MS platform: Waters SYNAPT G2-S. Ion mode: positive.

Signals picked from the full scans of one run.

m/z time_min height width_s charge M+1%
538.163 31.98 6.4e2 6 - -
692.590 31.99 1.1e3 7 - -
663.453 31.99 7.3e2 14 - -
494.386 31.99 6.9e2 5 - -
356.071 31.99 6.4e2 6 - -
813.687 31.99 1.1e3 5 - -
687.554 32.03 7.7e2 9 - -
227.201 32.04 9.2e2 45 - -
682.588 32.04 7.3e2 5 1 63
135.029 32.07 7.4e2 13 - -
788.669 32.07 6.2e2 42 - -
300.289 32.07 6.0e2 12 - -
695.534 32.08 1.2e3 12 - -
451.486 32.08 1.1e3 23 - -
787.654 32.08 6.1e2 12 - -
604.601 32.08 6.3e2 12 - -
507.548 32.09 1.1e3 16 - -
531.514 32.09 7.5e2 5 - -
509.358 32.10 1.0e3 11 - -
494.389 32.11 8.5e2 4 - -
772.272 32.11 7.0e2 4 - -
674.554 32.11 6.2e2 10 - -
682.598 32.11 8.8e2 11 - -
802.671 32.11 6.9e2 4 - -
657.582 32.11 6.9e2 31 - -
469.328 32.14 6.1e2 10 - -
787.657 32.15 7.8e2 1 1 42
687.562 32.16 6.4e2 25 - -
703.535 32.16 6.2e2 6 - -
712.518 32.16 1.1e3 8 - -
533.527 32.16 7.1e2 11 - -
515.530 32.16 6.5e2 11 - -
284.295 32.16 6.3e2 5 - -
801.668 32.21 6.7e2 7 - -
675.572 32.23 8.9e2 7 - -
464.358 32.23 7.3e2 8 - -
506.500 32.24 6.6e2 7 - -
493.533 32.25 1.0e3 4 - -
480.520 32.25 8.1e2 5 - -
685.545 32.25 1.0e3 7 - -
501.502 32.25 6.9e2 6 - -
801.683 32.27 1.3e3 9 - -
253.142 32.27 5.9e2 15 - -
531.511 32.28 1.0e3 19 - -
383.332 32.28 9.9e2 11 - -
286.309 32.28 7.5e2 4 - -
772.276 32.28 7.3e2 2 1 56
279.093 32.28 6.2e2 14 - -
305.302 32.28 7.9e2 30 - -
713.512 32.28 7.7e2 12 - -
674.558 32.28 6.6e2 4 - -
692.579 32.28 8.7e2 1 - -
519.510 32.29 8.1e2 5 - -
466.504 32.29 7.5e2 5 - -
661.534 32.29 6.9e2 7 - -
613.183 32.29 7.6e2 3 - -
458.474 32.31 9.3e2 4 - -
494.502 32.31 9.0e2 6 - -
269.098 32.31 7.1e2 6 - -
338.341 32.31 7.0e2 16 - -
604.598 32.31 6.4e2 6 - -
656.586 32.32 7.7e2 3 - -
515.478 32.32 7.2e2 6 - -
272.257 32.32 7.0e2 13 - -
687.551 32.33 6.1e2 3 - -
486.501 32.34 9.4e2 28 - -
255.232 32.35 6.5e2 14 - -
514.538 32.35 7.8e2 8 - -
240.268 32.35 7.0e2 13 - -
687.197 32.35 6.6e2 16 - -
413.265 32.36 1.1e3 25 - -
787.666 32.36 8.8e2 14 - -
97.969 32.36 7.8e2 10 - -
817.702 32.36 6.4e2 15 - -
614.177 32.36 5.9e2 3 - -
237.079 32.36 1.0e3 22 - -
713.506 32.36 6.5e2 5 - -
688.480 32.37 6.1e2 5 - -
685.552 32.38 8.5e2 16 - -
217.106 32.44 8.1e2 9 - -
682.592 32.45 7.5e2 15 - -
367.334 32.46 8.9e2 19 - -
519.513 32.46 7.7e2 12 - -
507.510 32.46 6.7e2 14 - -
466.505 32.46 8.8e2 3 - -
787.670 32.46 8.2e2 9 - -
371.064 32.46 7.8e2 13 - -
235.169 32.46 6.4e2 12 - -
383.329 32.48 1.2e3 28 1 40
711.600 32.48 6.0e2 10 - -
692.589 32.49 1.2e3 14 - -
802.679 32.50 9.2e2 12 1 55
661.537 32.50 7.6e2 12 - -
673.551 32.50 1.2e3 11 - -
664.454 32.50 8.0e2 3 - -
695.547 32.50 6.1e2 2 - -
535.542 32.52 7.9e2 42 1 35
507.546 32.52 8.0e2 13 - -
802.686 32.53 7.3e2 4 1 69
813.696 32.54 6.0e2 2 - -
613.180 32.55 1.2e3 24 - -
451.485 32.55 1.0e3 15 - -
480.518 32.55 6.2e2 20 - -
477.502 32.55 6.0e2 22 - -
501.465 32.57 8.1e2 14 - -
802.663 32.57 6.0e2 5 - -
663.450 32.58 7.5e2 15 - -
604.600 32.58 6.7e2 23 1 42
464.356 32.59 6.5e2 17 - -
507.550 32.59 8.3e2 4 - -
686.550 32.59 9.8e2 2 - -
494.500 32.59 6.7e2 18 - -
687.562 32.59 6.7e2 5 - -
713.511 32.60 8.7e2 1 - -
240.271 32.60 6.2e2 2 - -
773.271 32.60 6.2e2 3 - -
457.269 32.61 1.0e3 8 - -
687.204 32.61 8.8e2 4 - -
657.583 32.61 7.3e2 9 - -
813.683 32.61 1.1e3 11 1 64
695.542 32.61 1.0e3 3 - -
367.337 32.61 8.7e2 3 - -
527.478 32.62 8.8e2 12 - -
682.595 32.62 7.6e2 10 - -
442.300 32.62 7.6e2 4 - -
338.341 32.62 7.4e2 11 - -
686.211 32.65 6.4e2 11 - -
514.533 32.68 1.3e3 15 - -
371.064 32.69 6.5e2 8 1 37
710.597 32.70 9.0e2 8 - -
682.587 32.70 7.4e2 3 - -
235.169 32.71 6.2e2 7 - -
687.562 32.74 7.0e2 7 - -
536.170 32.76 7.4e2 4 - -
480.484 32.77 9.1e2 11 - -
711.612 32.77 7.7e2 7 - -
685.190 32.77 1.1e3 4 - -
466.505 32.77 7.2e2 23 - -
458.471 32.78 9.8e2 7 - -
685.549 32.78 8.8e2 9 - -
687.550 32.78 6.9e2 1 - -
531.508 32.78 6.3e2 8 - -
214.914 32.78 6.0e2 10 - -
519.515 32.78 5.9e2 3 - -
501.461 32.79 8.2e2 5 - -
286.310 32.79 8.0e2 10 - -
507.547 32.79 6.9e2 14 - -
171.139 32.80 7.9e2 5 - -
710.615 32.80 7.5e2 4 - -
519.511 32.80 6.8e2 11 - -
686.205 32.82 1.2e3 7 - -
383.331 32.82 9.6e2 10 - -
692.594 32.82 9.2e2 4 - -
480.521 32.83 6.3e2 3 - -
816.689 32.84 8.4e2 6 - -
97.969 32.84 8.2e2 10 - -
394.348 32.84 6.2e2 5 - -
695.542 32.85 6.6e2 2 - -
182.962 32.85 6.0e2 12 - -
696.540 32.85 6.5e2 7 - -
173.080 32.85 6.1e2 18 - -
305.305 32.86 7.3e2 2 - -
813.683 32.86 8.4e2 5 - -
481.815 32.86 6.4e2 17 - -
527.481 32.87 5.9e2 5 - -
695.534 32.87 8.1e2 11 - -
343.295 32.87 7.8e2 7 - -
514.537 32.88 7.8e2 2 - -
217.102 32.88 6.8e2 5 - -
97.970 32.89 6.3e2 5 - -
464.357 32.95 7.0e2 11 - -
286.309 32.95 6.6e2 8 - -
536.170 32.96 7.0e2 3 - -
451.486 32.96 6.9e2 3 - -
240.268 32.96 7.4e2 2 - -
816.699 32.99 6.8e2 3 1 47
712.518 32.99 8.0e2 3 - -
613.182 33.00 7.8e2 4 - -
515.518 33.00 6.4e2 3 - -
501.462 33.01 6.3e2 7 - -
816.707 33.02 6.7e2 2 - -
710.617 33.02 6.1e2 2 - -
413.266 33.03 7.7e2 7 - -
801.686 33.03 7.5e2 5 - -
493.502 33.03 6.1e2 2 - -
479.484 33.03 8.4e2 4 - -
613.182 33.03 6.3e2 15 - -
355.070 33.04 6.5e2 2 - -
815.705 33.04 8.2e2 4 - -
458.471 33.04 6.5e2 8 1 41
612.180 33.08 1.2e3 12 - -
361.367 33.08 6.2e2 3 - -
441.302 33.08 6.7e2 3 - -
711.518 33.08 6.5e2 1 - -
514.530 33.10 6.6e2 10 - -
685.192 33.10 6.1e2 6 - -
686.191 33.10 7.3e2 6 - -
685.203 33.12 1.0e3 7 - -
710.607 33.13 6.6e2 8 - -
712.518 33.14 7.6e2 1 - -
